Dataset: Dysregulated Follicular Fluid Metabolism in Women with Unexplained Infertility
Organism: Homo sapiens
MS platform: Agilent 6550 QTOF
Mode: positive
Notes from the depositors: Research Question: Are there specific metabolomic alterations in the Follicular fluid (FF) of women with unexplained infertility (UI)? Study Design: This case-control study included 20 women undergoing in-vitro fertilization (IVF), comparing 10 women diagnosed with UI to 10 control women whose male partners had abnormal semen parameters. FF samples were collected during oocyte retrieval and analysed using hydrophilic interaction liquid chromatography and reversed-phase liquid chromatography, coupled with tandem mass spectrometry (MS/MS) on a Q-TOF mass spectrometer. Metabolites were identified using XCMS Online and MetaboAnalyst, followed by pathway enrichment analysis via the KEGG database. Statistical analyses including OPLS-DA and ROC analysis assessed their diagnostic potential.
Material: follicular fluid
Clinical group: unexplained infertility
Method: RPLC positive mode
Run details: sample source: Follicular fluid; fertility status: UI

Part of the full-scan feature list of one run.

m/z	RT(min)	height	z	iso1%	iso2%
271.6544	8.65	2.5e3	-	-	-
354.3305	8.65	2.4e3	-	-	-
754.4731	8.65	2.4e3	-	-	-
560.3426	8.65	2.2e3	-	-	-
587.2227	8.65	2.1e3	-	-	-
987.6276	8.65	1.9e3	-	-	-
421.3435	8.65	1.6e3	-	-	-
291.6425	8.70	6.8e3	2	34	-
551.3033	8.70	6.2e3	2	58	-
778.9810	8.70	6.1e3	2	91	-
997.6120	8.70	5.9e3	1	47	-
327.2956	8.70	5.1e3	-	-	-
973.6121	8.70	4.2e3	1	58	-
556.2817	8.70	3.6e3	-	-	-
791.4824	8.70	3.5e3	2	97	-
422.3766	8.70	3.3e3	-	-	-
810.9687	8.70	3.2e3	2	92	-
790.4801	8.70	2.7e3	-	-	-
436.2774	8.70	2.3e3	-	-	-
531.8177	8.70	2.1e3	-	-	-
798.9688	8.76	7.4e3	2	93	-
468.3822	8.76	6.8e3	1	36	-
242.2803	8.76	4.6e3	-	-	-
586.2265	8.76	3.8e3	-	-	-
448.3366	8.76	2.7e3	-	-	-
486.3687	8.76	2.6e3	-	-	-
949.6124	8.76	2.5e3	-	-	-
804.4595	8.76	2.2e3	-	-	-
374.3566	8.76	2.1e3	-	-	-
529.3072	8.76	2.1e3	-	-	-
473.3387	8.76	1.8e3	-	-	-
816.9543	8.76	1.7e3	-	-	-
554.4177	8.76	1.6e3	-	-	-
977.6462	8.83	8.0e3	1	54	-
526.3851	8.83	7.1e3	-	-	-
766.9804	8.83	6.9e3	2	83	-
616.4540	8.83	6.3e3	1	36	-
777.9778	8.83	3.0e3	2	101	-
519.8190	8.83	3.0e3	-	-	-
576.4013	8.83	2.9e3	-	-	-
963.6282	8.83	2.4e3	-	-	-
487.3538	8.83	2.3e3	-	-	-
530.3963	8.83	2.3e3	-	-	-
783.4595	8.83	2.0e3	-	-	-
443.3276	8.88	3.8e3	-	-	-
660.4791	8.88	3.0e3	-	-	-
620.4277	8.88	2.9e3	-	-	-
289.1742	8.88	2.8e3	-	-	-
794.9570	8.88	1.9e3	2	94	-
535.7959	8.88	1.8e3	-	-	-
296.1423	8.88	1.5e3	-	-	-
356.3465	8.95	9.1e3	1	22	-
512.4078	8.95	6.3e3	1	32	-
438.3722	8.95	4.0e3	-	-	-
288.6746	8.95	3.6e3	-	-	-
765.9760	8.95	3.5e3	-	-	-
124.9980	8.95	2.8e3	-	-	-
281.2901	8.95	2.3e3	-	-	-
575.3710	8.95	1.4e3	-	-	-
245.2221	8.95	1.3e3	-	-	-
269.2218	9.03	9.7e3	1	23	-
507.3180	9.03	8.5e3	2	64	-
337.2293	9.03	7.1e3	1	24	-
556.4339	9.03	5.9e3	1	40	-
754.9806	9.03	5.7e3	2	96	-
466.4028	9.03	3.4e3	-	-	-
571.4141	9.03	2.8e3	-	-	-
998.6426	9.03	2.6e3	-	-	-
241.1759	9.03	2.3e3	-	-	-
792.4664	9.03	2.2e3	2	86	-
770.9564	9.03	2.1e3	2	92	-
574.4233	9.03	2.0e3	-	-	-
613.4092	9.03	1.9e3	-	-	-
999.6460	9.08	1.0e4	-	-	-
313.2686	9.08	8.0e3	1	26	-
787.9749	9.08	7.9e3	2	74	-
360.3052	9.08	7.9e3	-	-	-
614.4388	9.08	6.9e3	1	34	-
438.2918	9.08	4.6e3	-	-	-
171.1349	9.08	3.9e3	-	-	-
800.4765	9.08	3.5e3	2	86	-
664.4525	9.08	2.7e3	-	-	-
783.9624	9.08	2.3e3	2	77	-
420.3254	9.08	1.8e3	-	-	-
796.9638	9.08	1.7e3	-	-	-
377.2602	9.08	1.4e3	-	-	-
590.4178	9.15	9.5e3	1	39	-
540.3267	9.15	8.5e3	-	-	-
658.4649	9.15	5.7e3	1	36	-
600.4592	9.15	4.9e3	1	42	-
768.4866	9.15	3.9e3	2	87	-
766.4763	9.15	3.2e3	-	-	-
425.2817	9.15	2.8e3	-	-	-
407.7611	9.15	2.8e3	-	-	-
804.9575	9.15	2.6e3	2	71	-
618.4479	9.15	2.0e3	-	-	-
516.8103	9.15	2.0e3	-	-	-
708.4793	9.15	2.0e3	-	-	-
287.2312	9.15	1.8e3	-	-	-
139.1099	9.15	1.8e3	-	-	-
258.1064	9.15	1.6e3	-	-	-
595.3709	9.15	1.3e3	-	-	-
284.3261	9.21	3.5e3	-	-	-
349.2684	9.21	2.8e3	-	-	-
292.6505	9.21	2.5e3	-	-	-
780.9912	9.21	2.5e3	2	71	-
812.9798	9.21	1.7e3	2	84	-
570.4481	9.27	1.0e4	1	28	-
580.2837	9.27	7.0e3	1	37	-
540.8152	9.27	4.5e3	-	-	-
339.2838	9.27	4.1e3	-	-	-
644.4850	9.27	3.9e3	-	-	-
702.4903	9.27	3.5e3	-	-	-
562.3559	9.27	3.4e3	-	-	-
412.3149	9.27	3.3e3	-	-	-
527.4258	9.27	3.2e3	-	-	-
557.2923	9.27	2.4e3	-	-	-
792.9902	9.27	2.0e3	-	-	-
282.2171	9.27	1.8e3	-	-	-
738.4348	9.27	1.7e3	-	-	-
239.1452	9.27	1.5e3	-	-	-
592.3285	9.33	1.0e4	1	38	-
678.4688	9.33	9.8e3	1	44	-
570.2549	9.33	9.8e3	1	28	40
280.6507	9.33	9.4e3	2	34	-
353.2604	9.33	7.3e3	1	24	-
603.2857	9.33	7.0e3	-	-	-
560.3035	9.33	6.9e3	1	34	-
452.3844	9.33	5.4e3	-	-	-
335.2884	9.33	5.3e3	-	-	-
283.2694	9.33	4.9e3	-	-	-
305.2425	9.33	3.4e3	-	-	-
266.2798	9.33	3.3e3	-	-	-
506.4470	9.33	3.2e3	-	-	-
329.2419	9.33	3.1e3	-	-	-
552.3152	9.33	3.0e3	2	71	-
643.2759	9.33	3.0e3	-	-	-
450.3521	9.33	2.9e3	-	-	-
376.3141	9.33	2.6e3	-	-	-
415.3822	9.33	2.1e3	-	-	-
554.2785	9.33	2.0e3	-	-	-
636.2306	9.33	2.0e3	-	-	-
371.2498	9.33	1.8e3	-	-	-
250.0819	9.33	1.8e3	-	-	-
165.1242	9.33	1.5e3	-	-	-
541.3233	9.37	6.5e3	2	49	-
301.1368	9.37	5.1e3	-	-	-
379.2785	9.37	4.9e3	-	-	-
464.3073	9.37	4.6e3	-	-	-
505.2603	9.37	4.2e3	-	-	-
596.2689	9.37	4.1e3	-	-	-
265.2482	9.37	4.0e3	-	-	-
564.3126	9.37	3.9e3	1	53	-
309.2846	9.37	3.8e3	-	-	-
489.2201	9.37	3.5e3	-	-	-
357.2921	9.37	2.9e3	-	-	-
684.3365	9.37	2.7e3	-	-	-
507.2616	9.37	2.7e3	-	-	-
119.0476	9.37	2.5e3	-	-	-
746.5169	9.37	2.4e3	-	-	-
374.2992	9.37	2.3e3	-	-	-
159.1139	9.37	1.8e3	-	-	-
247.2381	9.37	1.8e3	-	-	-
628.2126	9.37	1.7e3	-	-	-
594.2541	9.37	1.6e3	-	-	-
327.1997	9.37	1.6e3	-	-	-
279.0895	9.37	1.6e3	-	-	-
614.4733	9.42	5.9e3	1	38	-
255.0797	9.42	5.8e3	-	-	-
602.2866	9.42	5.6e3	-	-	-
425.2980	9.42	4.3e3	-	-	-
594.3435	9.42	3.8e3	-	-	-
395.2907	9.42	3.4e3	-	-	-
492.3371	9.42	3.1e3	-	-	-
553.3205	9.42	2.8e3	-	-	-
688.5107	9.42	2.7e3	-	-	-
547.1516	9.42	2.6e3	-	-	-
328.3154	9.42	2.3e3	-	-	-
321.2359	9.42	1.9e3	-	-	-
502.4370	9.42	1.7e3	-	-	-
115.0050	9.42	1.7e3	-	-	-
414.3510	9.42	1.6e3	-	-	-
333.2349	9.42	1.6e3	-	-	-
207.1706	9.42	1.5e3	-	-	-
412.2800	9.42	1.5e3	-	-	-
413.2995	9.49	9.8e3	1	37	-
354.3310	9.49	8.1e3	1	37	-
722.4946	9.49	8.0e3	1	46	-
208.1295	9.49	6.7e3	-	-	-
504.4323	9.49	5.2e3	1	36	-
441.3649	9.49	5.0e3	1	43	-
658.4990	9.49	4.6e3	-	-	-
542.8303	9.49	4.6e3	-	-	-
381.2005	9.49	4.5e3	-	-	-
777.4847	9.49	3.8e3	-	-	-
596.3617	9.49	3.4e3	-	-	-
488.3634	9.49	2.9e3	-	-	-
505.3007	9.49	2.9e3	-	-	-
379.2452	9.49	2.7e3	-	-	-
399.3880	9.49	2.5e3	-	-	-
251.1236	9.49	2.5e3	-	-	-
670.3187	9.49	2.4e3	-	-	-
394.3285	9.49	2.1e3	-	-	-
558.3419	9.49	1.9e3	-	-	-
423.3539	9.53	5.0e3	-	-	-
653.2910	9.53	3.8e3	1	45	-
407.3085	9.53	2.9e3	-	-	-
598.4504	9.53	2.4e3	-	-	-
626.2905	9.53	2.2e3	-	-	-
314.3366	9.53	2.2e3	-	-	-
537.3009	9.53	1.8e3	-	-	-
698.3493	9.62	9.5e3	1	46	-
766.5204	9.62	7.0e3	1	46	-
804.0053	9.62	3.5e3	2	78	-
495.3556	9.62	3.3e3	-	-	-
668.3033	9.62	2.9e3	-	-	-
794.0066	9.62	2.2e3	-	-	-
796.5220	9.62	1.9e3	2	147	-
372.3415	9.62	1.9e3	-	-	-
300.2849	9.62	1.3e3	-	-	-
598.2857	9.66	9.3e3	1	37	47
790.9995	9.66	7.5e3	2	81	-
805.0138	9.66	6.4e3	2	73	-
332.3261	9.66	6.3e3	-	-	-
311.1806	9.66	6.0e3	-	-	-
466.3228	9.66	5.4e3	-	-	-
528.4143	9.66	3.3e3	-	-	-
702.5259	9.66	3.2e3	-	-	-
582.3033	9.66	3.0e3	-	-	-
554.3289	9.66	3.0e3	-	-	-
783.0075	9.66	3.0e3	2	86	-
642.4712	9.66	2.7e3	-	-	-
802.9984	9.66	2.6e3	-	-	-
616.2562	9.66	2.2e3	-	-	-
454.3823	9.72	7.9e3	1	39	-
810.5462	9.72	6.3e3	1	42	-
574.3740	9.72	6.2e3	1	39	-
535.3459	9.72	6.0e3	2	55	-
534.3838	9.72	5.8e3	-	-	-
608.3143	9.72	5.7e3	-	-	-
400.3715	9.72	4.5e3	-	-	-
613.2508	9.72	4.4e3	-	-	-
564.3757	9.72	4.2e3	-	-	-
334.3053	9.72	4.2e3	-	-	-
628.4904	9.72	4.0e3	-	-	-
614.2570	9.72	3.8e3	-	-	-
283.2660	9.72	3.4e3	-	-	-
556.3452	9.72	2.7e3	-	-	-
461.3123	9.72	2.6e3	-	-	-
293.2785	9.72	2.0e3	-	-	-
110.0586	9.72	2.0e3	-	-	-
620.2724	9.72	2.0e3	-	-	-
411.2806	9.72	1.9e3	-	-	-
312.3572	9.78	9.4e3	1	23	-
532.3652	9.78	5.6e3	-	-	-
310.6791	9.78	5.2e3	-	-	-
359.3074	9.78	4.9e3	-	-	-
598.3771	9.78	4.3e3	1	50	-
486.4065	9.78	4.3e3	-	-	-
487.3333	9.78	4.1e3	-	-	-
854.5719	9.78	3.7e3	-	-	-
273.1081	9.78	3.7e3	-	-	-
329.1689	9.78	2.9e3	-	-	-
333.2735	9.78	2.9e3	-	-	-
109.0634	9.78	2.8e3	-	-	-
890.6545	9.78	2.7e3	-	-	-
486.3545	9.78	2.2e3	-	-	-
439.3067	9.78	2.1e3	-	-	-
428.3111	9.78	1.9e3	-	-	-
228.1919	9.83	8.1e3	-	-	-
365.2986	9.83	7.7e3	-	-	-
535.3903	9.83	6.9e3	-	-	-
319.2945	9.83	6.6e3	-	-	-
486.4427	9.83	6.6e3	-	-	-
474.3051	9.83	6.0e3	-	-	-
381.3772	9.83	5.5e3	-	-	-
533.3724	9.83	4.3e3	-	-	-
193.1551	9.83	4.1e3	-	-	-
472.4275	9.83	3.9e3	-	-	-
358.3019	9.83	3.7e3	-	-	-
467.3667	9.83	3.7e3	-	-	-
484.3864	9.83	3.6e3	-	-	-
324.2118	9.83	3.4e3	-	-	-
554.4311	9.83	3.4e3	-	-	-
244.1865	9.83	3.2e3	-	-	-
513.3507	9.83	3.2e3	-	-	-
365.3362	9.83	3.2e3	-	-	-
324.3207	9.83	3.0e3	-	-	-
326.3024	9.83	2.9e3	-	-	-
672.5165	9.83	2.8e3	-	-	-
446.4107	9.83	2.8e3	-	-	-
437.1873	9.83	2.8e3	-	-	-
402.3866	9.83	2.6e3	-	-	-
566.3939	9.83	2.5e3	-	-	-
474.3557	9.83	2.4e3	-	-	-
393.2337	9.83	2.4e3	-	-	-
530.4326	9.83	2.4e3	-	-	-
173.1295	9.83	2.3e3	-	-	-
446.3762	9.83	2.2e3	-	-	-
433.3235	9.83	2.2e3	-	-	-
664.2596	9.83	2.2e3	-	-	-
714.3782	9.83	2.1e3	-	-	-
356.2359	9.83	2.1e3	-	-	-
462.3587	9.83	2.0e3	-	-	-
325.3053	9.89	1.0e4	-	-	-
576.3923	9.89	6.2e3	1	41	-
427.3813	9.89	4.6e3	-	-	-
384.3410	9.89	4.5e3	-	-	-
460.4274	9.89	3.5e3	-	-	-
662.2629	9.89	3.5e3	-	-	-
429.3258	9.89	3.5e3	-	-	-
565.3941	9.89	3.4e3	-	-	-
500.4221	9.89	3.3e3	-	-	-
441.3248	9.89	3.1e3	-	-	-
445.3227	9.89	3.0e3	-	-	-
898.5974	9.89	2.8e3	-	-	-
405.3299	9.89	2.7e3	-	-	-
656.2430	9.89	2.6e3	-	-	-
375.3185	9.89	2.3e3	-	-	-
421.3214	9.89	2.1e3	-	-	-
658.2410	9.89	2.1e3	-	-	-
149.0205	9.94	9.1e3	-	-	-
491.3646	9.94	8.7e3	1	34	-
429.3990	9.94	4.8e3	-	-	-
279.1545	9.94	4.6e3	-	-	-
493.3809	9.94	4.3e3	-	-	-
489.3490	9.94	4.3e3	-	-	-
113.1306	9.94	2.8e3	-	-	-
416.3628	9.94	2.6e3	-	-	-
558.3787	9.94	1.9e3	-	-	-
531.2665	9.99	9.7e3	1	37	-
722.3839	9.99	4.1e3	-	-	-
599.8034	9.99	3.7e3	-	-	-
121.0264	9.99	3.1e3	-	-	-
198.1819	9.99	3.0e3	-	-	-
422.2877	9.99	2.6e3	-	-	-
675.2515	10.04	9.4e3	-	-	-
680.3380	10.04	8.7e3	1	40	-
561.4032	10.04	8.4e3	-	-	-
428.4015	10.04	8.1e3	-	-	-
951.5165	10.04	7.3e3	1	57	-
996.6074	10.04	7.2e3	1	60	-
469.3217	10.04	6.9e3	1	34	-
268.2591	10.04	6.7e3	-	-	-
254.2444	10.04	6.0e3	-	-	-
656.8005	10.04	5.9e3	-	-	-
431.3444	10.04	5.7e3	-	-	-
240.2283	10.04	5.7e3	-	-	-
525.1721	10.04	5.5e3	-	-	-
296.2901	10.04	4.8e3	-	-	-
717.2354	10.04	4.1e3	-	-	-
226.2123	10.04	4.0e3	-	-	-
515.3617	10.04	4.0e3	-	-	-
212.1971	10.04	3.5e3	-	-	-
643.2824	10.04	3.2e3	-	-	-
740.3116	10.04	2.9e3	-	-	-
694.3533	10.08	9.5e3	-	-	-
752.3934	10.08	4.8e3	-	-	-
471.3373	10.08	4.4e3	-	-	-
456.3979	10.17	9.8e3	1	39	-
501.3857	10.17	9.3e3	1	45	-
451.3696	10.17	7.7e3	-	-	-
541.3778	10.17	5.5e3	-	-	-
370.3940	10.17	5.2e3	-	-	-
367.3312	10.17	4.1e3	-	-	-
726.3791	10.17	4.0e3	-	-	-
542.3767	10.17	3.2e3	-	-	-
562.4199	10.21	9.3e3	-	-	-
475.3703	10.21	9.3e3	-	-	-
477.3868	10.21	9.3e3	-	-	-
369.3769	10.21	8.6e3	-	-	-
407.3774	10.21	8.4e3	-	-	-
543.3931	10.21	8.0e3	-	-	-
517.3794	10.21	7.8e3	-	-	-
415.3503	10.21	7.5e3	-	-	-
539.2481	10.21	6.7e3	-	-	-
495.4009	10.21	5.9e3	-	-	-
393.3297	10.21	5.8e3	-	-	-
473.3538	10.21	5.7e3	-	-	-
443.3822	10.21	5.3e3	-	-	-
377.3349	10.21	4.7e3	-	-	-
473.3117	10.21	4.6e3	-	-	-
485.3879	10.21	4.2e3	-	-	-
459.3375	10.21	3.8e3	-	-	-
572.4788	10.21	3.7e3	-	-	-
467.3759	10.21	3.3e3	-	-	-
554.4301	10.26	8.8e3	-	-	-
341.3533	10.26	8.4e3	-	-	-
478.4163	10.26	8.1e3	-	-	-
217.1772	10.26	7.4e3	-	-	-
115.0520	10.26	7.2e3	-	-	-
411.3742	10.26	6.8e3	-	-	-
494.4125	10.26	6.7e3	-	-	-
474.4407	10.26	5.6e3	-	-	-
526.4344	10.26	5.4e3	-	-	-
395.3799	10.26	5.0e3	-	-	-
508.4282	10.26	4.9e3	-	-	-
483.3667	10.26	4.3e3	-	-	-
454.4175	10.26	4.2e3	-	-	-
459.3741	10.26	4.2e3	-	-	-
